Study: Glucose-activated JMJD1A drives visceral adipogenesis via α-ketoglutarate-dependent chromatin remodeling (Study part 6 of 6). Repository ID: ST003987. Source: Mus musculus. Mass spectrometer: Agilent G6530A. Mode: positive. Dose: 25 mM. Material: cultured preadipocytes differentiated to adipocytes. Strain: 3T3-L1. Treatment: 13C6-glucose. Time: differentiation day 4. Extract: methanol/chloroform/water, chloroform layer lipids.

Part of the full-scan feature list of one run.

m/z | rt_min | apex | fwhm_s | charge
841.645 | 12.49 | 2.9e2 | 25 | -
124.095 | 12.49 | 2.6e2 | 4 | -
129.101 | 12.50 | 7.4e2 | 22 | -
784.585 | 12.50 | 4.8e2 | 12 | 1
804.617 | 12.50 | 3.8e2 | 9 | -
105.065 | 12.51 | 4.2e2 | 4 | -
747.581 | 12.52 | 2.5e2 | 12 | -
107.073 | 12.53 | 3.0e2 | 5 | -
313.328 | 12.53 | 2.6e2 | 28 | -
225.132 | 12.54 | 3.9e2 | 27 | -
111.086 | 12.54 | 3.8e2 | 5 | -
185.115 | 12.54 | 3.0e2 | 19 | -
139.116 | 12.54 | 2.7e2 | 5 | -
824.648 | 12.57 | 4.4e2 | 15 | -
114.109 | 12.57 | 3.4e2 | 14 | -
129.104 | 12.58 | 6.2e2 | 6 | -
796.615 | 12.58 | 3.8e2 | 17 | 1
799.662 | 12.60 | 9.2e2 | 16 | 1
555.506 | 12.60 | 5.7e2 | 11 | -
387.280 | 12.60 | 5.3e2 | 6 | -
558.515 | 12.61 | 4.2e2 | 5 | -
592.563 | 12.61 | 4.1e2 | 9 | -
557.514 | 12.61 | 4.1e2 | 12 | -
269.220 | 12.61 | 3.5e2 | 11 | -
825.662 | 12.62 | 3.2e2 | 15 | -
282.280 | 12.62 | 3.2e2 | 19 | -
693.990 | 12.62 | 3.1e2 | 13 | -
127.080 | 12.62 | 3.0e2 | 15 | -
776.568 | 12.62 | 2.7e2 | 3 | -
756.583 | 12.63 | 7.5e2 | 16 | -
556.510 | 12.63 | 5.4e2 | 9 | -
142.122 | 12.63 | 3.9e2 | 22 | -
207.161 | 12.63 | 3.7e2 | 27 | -
640.556 | 12.63 | 3.1e2 | 11 | -
560.521 | 12.63 | 2.8e2 | 9 | -
559.519 | 12.64 | 3.4e2 | 7 | -
133.087 | 12.64 | 3.1e2 | 9 | -
144.104 | 12.64 | 2.8e2 | 9 | -
592.555 | 12.66 | 3.5e2 | 9 | -
111.090 | 12.66 | 3.1e2 | 11 | -
